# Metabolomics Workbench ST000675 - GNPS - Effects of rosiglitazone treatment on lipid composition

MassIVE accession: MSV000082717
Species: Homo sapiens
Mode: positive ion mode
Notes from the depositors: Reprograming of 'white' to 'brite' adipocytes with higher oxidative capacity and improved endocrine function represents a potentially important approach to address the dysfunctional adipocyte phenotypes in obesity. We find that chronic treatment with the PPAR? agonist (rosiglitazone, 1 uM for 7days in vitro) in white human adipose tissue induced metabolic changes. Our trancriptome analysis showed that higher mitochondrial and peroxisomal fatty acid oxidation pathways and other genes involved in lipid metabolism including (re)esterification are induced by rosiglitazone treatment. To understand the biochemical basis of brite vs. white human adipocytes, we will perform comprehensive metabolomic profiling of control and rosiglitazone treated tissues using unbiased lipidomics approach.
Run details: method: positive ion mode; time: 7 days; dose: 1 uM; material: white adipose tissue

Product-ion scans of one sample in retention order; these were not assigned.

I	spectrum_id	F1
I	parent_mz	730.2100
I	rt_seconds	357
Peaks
MZ 125.000 INT 3
MZ 184.073 INT 100
MZ 185.075 INT 7
MZ 705.562 INT 4
MZ 705.588 INT 4
MZ 727.538 INT 2
MZ 727.580 INT 13

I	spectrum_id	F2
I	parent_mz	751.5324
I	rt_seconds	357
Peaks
MZ 146.983 INT 11
MZ 391.275 INT 12
MZ 476.311 INT 48
MZ 478.330 INT 10
MZ 549.492 INT 18
MZ 568.503 INT 100
MZ 578.500 INT 8
MZ 579.513 INT 34
MZ 692.475 INT 8
MZ 692.499 INT 97

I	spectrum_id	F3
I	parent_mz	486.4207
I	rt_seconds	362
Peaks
MZ 88.109 INT 9
MZ 88.115 INT 3
MZ 165.090 INT 16
MZ 428.370 INT 100
MZ 428.395 INT 9

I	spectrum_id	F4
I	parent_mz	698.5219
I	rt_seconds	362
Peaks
MZ 119.087 INT 19
MZ 413.330 INT 3
MZ 547.398 INT 4
MZ 561.381 INT 2
MZ 681.475 INT 100

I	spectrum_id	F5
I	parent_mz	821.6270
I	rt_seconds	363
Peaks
MZ 184.076 INT 31
MZ 185.079 INT 10
MZ 293.213 INT 16
MZ 294.218 INT 8
MZ 309.274 INT 11
MZ 418.366 INT 12
MZ 494.383 INT 6
MZ 494.402 INT 10
MZ 556.509 INT 51
MZ 606.496 INT 25
MZ 632.474 INT 38
MZ 638.428 INT 31
MZ 680.502 INT 67
MZ 680.530 INT 8
MZ 739.560 INT 41
MZ 739.582 INT 100
MZ 739.612 INT 8
MZ 758.567 INT 7
MZ 758.591 INT 14
MZ 761.451 INT 8
MZ 761.593 INT 13
MZ 762.434 INT 33
MZ 762.463 INT 39
MZ 763.479 INT 4
MZ 780.554 INT 13
MZ 804.567 INT 13

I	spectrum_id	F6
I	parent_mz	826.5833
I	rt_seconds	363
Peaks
MZ 133.089 INT 1
MZ 203.175 INT 1
MZ 265.252 INT 1
MZ 287.144 INT 1
MZ 309.278 INT 27
MZ 310.293 INT 1
MZ 331.170 INT 2
MZ 341.295 INT 1
MZ 341.308 INT 2
MZ 353.298 INT 1
MZ 371.237 INT 1
MZ 375.199 INT 1
MZ 459.214 INT 1
MZ 459.235 INT 1
MZ 503.399 INT 1
MZ 627.534 INT 33
MZ 641.540 INT 1
MZ 641.566 INT 1
MZ 739.461 INT 14
MZ 768.605 INT 1
MZ 782.567 INT 3
MZ 809.574 INT 1
MZ 818.080 INT 13
MZ 826.589 INT 100

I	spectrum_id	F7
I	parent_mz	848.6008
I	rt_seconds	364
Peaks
MZ 133.096 INT 1
MZ 177.114 INT 2
MZ 184.075 INT 6
MZ 195.127 INT 2
MZ 206.157 INT 1
MZ 219.171 INT 3
MZ 219.185 INT 2
MZ 220.175 INT 1
MZ 309.279 INT 30
MZ 331.182 INT 1
MZ 353.303 INT 2
MZ 375.201 INT 3
MZ 463.244 INT 1
MZ 552.358 INT 1
MZ 553.344 INT 6
MZ 604.548 INT 4
MZ 733.557 INT 3
MZ 759.552 INT 3
MZ 759.575 INT 1
MZ 760.589 INT 8
MZ 761.550 INT 4
MZ 761.573 INT 4
MZ 771.522 INT 3
MZ 780.552 INT 10
MZ 780.575 INT 3
MZ 788.591 INT 1
MZ 790.555 INT 7
MZ 790.594 INT 4
MZ 799.493 INT 5
MZ 799.520 INT 1
MZ 831.647 INT 2
MZ 831.708 INT 2
MZ 831.725 INT 4
MZ 840.086 INT 10
MZ 840.108 INT 3
MZ 848.604 INT 100

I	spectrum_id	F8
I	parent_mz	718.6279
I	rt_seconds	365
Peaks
MZ 125.000 INT 3
MZ 184.074 INT 100
MZ 185.077 INT 21
MZ 700.581 INT 5

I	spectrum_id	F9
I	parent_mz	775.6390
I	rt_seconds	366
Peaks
MZ 184.071 INT 14
MZ 337.274 INT 6
MZ 590.515 INT 14
MZ 603.540 INT 100
MZ 717.588 INT 67
MZ 758.544 INT 13
MZ 758.576 INT 18
MZ 760.572 INT 17
MZ 775.630 INT 36

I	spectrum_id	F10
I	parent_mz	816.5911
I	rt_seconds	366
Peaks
MZ 184.074 INT 13
MZ 627.536 INT 15
MZ 758.569 INT 100

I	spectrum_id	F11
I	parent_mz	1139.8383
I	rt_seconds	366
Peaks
MZ 184.072 INT 20
MZ 185.083 INT 5
MZ 556.493 INT 2
MZ 556.518 INT 4
MZ 717.590 INT 14
MZ 717.623 INT 15
MZ 739.575 INT 100
MZ 740.577 INT 21
MZ 740.602 INT 5
MZ 741.553 INT 3
MZ 758.545 INT 14
MZ 758.578 INT 88
MZ 759.534 INT 4
MZ 759.548 INT 3
MZ 759.571 INT 47
MZ 759.594 INT 36
MZ 760.567 INT 70
MZ 760.610 INT 3
MZ 761.557 INT 15
MZ 761.589 INT 22
MZ 780.547 INT 47
MZ 781.548 INT 17
MZ 782.548 INT 8
MZ 782.573 INT 8
MZ 804.550 INT 3
MZ 1139.823 INT 50

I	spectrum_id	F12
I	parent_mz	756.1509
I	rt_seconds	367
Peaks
MZ 125.005 INT 5
MZ 184.075 INT 100

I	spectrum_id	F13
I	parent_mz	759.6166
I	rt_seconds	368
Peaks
MZ 86.098 INT 3
MZ 125.001 INT 9
MZ 184.073 INT 100
MZ 185.076 INT 42
MZ 496.339 INT 2
MZ 497.342 INT 3
MZ 757.140 INT 8

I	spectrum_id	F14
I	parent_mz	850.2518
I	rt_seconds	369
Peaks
MZ 149.051 INT 2
MZ 207.038 INT 2
MZ 221.083 INT 3
MZ 223.068 INT 2
MZ 266.995 INT 11
MZ 281.051 INT 20
MZ 295.113 INT 1
MZ 297.082 INT 5
MZ 312.290 INT 2
MZ 341.005 INT 7
MZ 341.020 INT 9
MZ 341.039 INT 2
MZ 355.070 INT 47
MZ 371.103 INT 27
MZ 389.095 INT 1
MZ 415.371 INT 2
MZ 417.376 INT 9
MZ 429.086 INT 19
MZ 445.102 INT 4
MZ 445.123 INT 18
MZ 503.081 INT 1
MZ 503.115 INT 7
MZ 566.432 INT 2
MZ 577.111 INT 3
MZ 782.570 INT 2
MZ 815.216 INT 15
MZ 832.729 INT 13
MZ 832.757 INT 2
MZ 841.634 INT 3
MZ 850.249 INT 100

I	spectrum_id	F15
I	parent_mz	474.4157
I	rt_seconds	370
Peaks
MZ 59.065 INT 7
MZ 150.069 INT 2
MZ 151.077 INT 12
MZ 191.111 INT 5
MZ 416.366 INT 100
MZ 457.354 INT 2
MZ 474.417 INT 37

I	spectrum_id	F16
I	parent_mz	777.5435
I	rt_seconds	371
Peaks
MZ 478.325 INT 3
MZ 578.521 INT 3
MZ 591.537 INT 17
MZ 592.538 INT 100
MZ 604.517 INT 3
MZ 690.529 INT 2
MZ 737.436 INT 4
MZ 777.543 INT 89

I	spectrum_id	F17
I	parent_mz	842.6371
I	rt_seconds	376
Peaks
MZ 184.074 INT 11
MZ 784.583 INT 100
MZ 842.636 INT 21

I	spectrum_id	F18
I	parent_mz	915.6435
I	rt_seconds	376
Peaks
MZ 184.070 INT 2
MZ 184.078 INT 4
MZ 309.275 INT 12
MZ 311.292 INT 16
MZ 375.201 INT 1
MZ 469.365 INT 18
MZ 547.314 INT 1
MZ 784.573 INT 9
MZ 784.595 INT 15
MZ 830.569 INT 11
MZ 838.525 INT 3
MZ 907.109 INT 4
MZ 907.132 INT 10
MZ 915.650 INT 100

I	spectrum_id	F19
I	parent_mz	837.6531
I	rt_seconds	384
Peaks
MZ 59.065 INT 2
MZ 184.076 INT 33
MZ 185.084 INT 5
MZ 186.080 INT 10
MZ 522.380 INT 8
MZ 540.399 INT 3
MZ 546.367 INT 5
MZ 576.519 INT 3
MZ 578.513 INT 3
MZ 579.537 INT 8
MZ 605.549 INT 6
MZ 637.557 INT 4
MZ 651.521 INT 14
MZ 652.539 INT 100
MZ 735.572 INT 6
MZ 736.573 INT 33
MZ 755.608 INT 3
MZ 784.585 INT 5
MZ 796.516 INT 3
MZ 802.640 INT 8
MZ 802.651 INT 8
MZ 804.471 INT 5
MZ 820.626 INT 7

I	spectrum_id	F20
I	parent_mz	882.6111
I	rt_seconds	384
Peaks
MZ 310.285 INT 3
MZ 437.210 INT 4
MZ 575.510 INT 4
MZ 579.542 INT 4
MZ 605.550 INT 100
MZ 865.588 INT 6
MZ 882.605 INT 13

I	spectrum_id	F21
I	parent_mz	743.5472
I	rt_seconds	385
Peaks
MZ 125.000 INT 3
MZ 184.074 INT 100
MZ 185.077 INT 18
MZ 502.329 INT 2
MZ 503.336 INT 3
MZ 601.520 INT 6
MZ 602.524 INT 63
MZ 734.572 INT 2
MZ 741.202 INT 2

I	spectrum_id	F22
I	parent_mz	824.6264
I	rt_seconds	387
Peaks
MZ 184.073 INT 21
MZ 185.080 INT 2
MZ 277.213 INT 3
MZ 453.360 INT 2
MZ 491.340 INT 4
MZ 505.347 INT 2
MZ 509.385 INT 5
MZ 589.498 INT 3
MZ 617.512 INT 2
MZ 619.525 INT 3
MZ 737.572 INT 3
MZ 746.571 INT 2
MZ 755.612 INT 5
MZ 756.555 INT 3
MZ 766.573 INT 100
MZ 771.615 INT 2
MZ 789.614 INT 5
MZ 789.645 INT 2
MZ 806.624 INT 3
MZ 807.636 INT 3

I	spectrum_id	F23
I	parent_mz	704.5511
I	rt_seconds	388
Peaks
MZ 125.000 INT 1
MZ 184.074 INT 27
MZ 185.081 INT 1
MZ 563.503 INT 20
MZ 704.560 INT 100

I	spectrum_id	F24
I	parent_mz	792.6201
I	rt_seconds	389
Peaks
MZ 184.074 INT 100
MZ 526.330 INT 4
MZ 605.550 INT 11
MZ 606.554 INT 18
MZ 607.557 INT 81
MZ 651.534 INT 33
MZ 734.569 INT 27

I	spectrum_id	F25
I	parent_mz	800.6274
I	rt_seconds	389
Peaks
MZ 184.074 INT 31
MZ 185.076 INT 4
MZ 601.530 INT 3
MZ 741.468 INT 5
MZ 742.576 INT 100

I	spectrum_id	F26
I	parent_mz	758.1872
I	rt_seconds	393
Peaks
MZ 125.000 INT 4
MZ 184.074 INT 100
MZ 185.075 INT 3
MZ 739.625 INT 2

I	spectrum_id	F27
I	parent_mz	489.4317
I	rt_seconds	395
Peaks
MZ 131.088 INT 2
MZ 137.096 INT 3
MZ 149.095 INT 3
MZ 151.076 INT 12
MZ 159.116 INT 2
MZ 163.074 INT 2
MZ 165.091 INT 5
MZ 169.084 INT 11
MZ 177.091 INT 11
MZ 191.142 INT 2
MZ 205.125 INT 2
MZ 211.134 INT 3
MZ 233.152 INT 2
MZ 317.253 INT 2
MZ 345.281 INT 1
MZ 345.317 INT 2
MZ 359.294 INT 2
MZ 369.357 INT 2
MZ 383.368 INT 2
MZ 387.363 INT 9
MZ 401.373 INT 7
MZ 403.392 INT 19
MZ 411.360 INT 6
MZ 429.374 INT 69
MZ 430.386 INT 3
MZ 431.384 INT 34
MZ 447.383 INT 37
MZ 489.429 INT 100

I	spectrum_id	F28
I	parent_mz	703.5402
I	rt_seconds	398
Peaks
MZ 184.074 INT 4
MZ 264.246 INT 1
MZ 267.291 INT 2
MZ 268.288 INT 1
MZ 279.278 INT 1
MZ 280.273 INT 1
MZ 337.274 INT 6
MZ 338.277 INT 17
MZ 339.281 INT 14
MZ 340.285 INT 8
MZ 364.254 INT 1
MZ 364.272 INT 2
MZ 365.270 INT 8
MZ 366.265 INT 4
MZ 367.271 INT 4
MZ 461.273 INT 1
MZ 462.291 INT 1
MZ 560.522 INT 2
MZ 561.517 INT 1
MZ 562.520 INT 10
MZ 605.551 INT 1
MZ 685.530 INT 5
MZ 703.538 INT 100

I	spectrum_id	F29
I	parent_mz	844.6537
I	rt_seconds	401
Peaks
MZ 184.073 INT 13
MZ 786.601 INT 100
MZ 844.652 INT 20

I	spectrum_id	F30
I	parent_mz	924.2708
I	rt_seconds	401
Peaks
MZ 147.063 INT 1
MZ 149.048 INT 2
MZ 221.083 INT 3
MZ 223.061 INT 2
MZ 266.996 INT 7
MZ 281.052 INT 12
MZ 281.073 INT 1
MZ 297.078 INT 2
MZ 341.017 INT 15
MZ 355.071 INT 32
MZ 371.103 INT 25
MZ 415.037 INT 7
MZ 429.084 INT 25
MZ 445.122 INT 19
MZ 503.103 INT 9
MZ 519.147 INT 3
MZ 651.131 INT 2
MZ 889.235 INT 16
MZ 924.270 INT 100
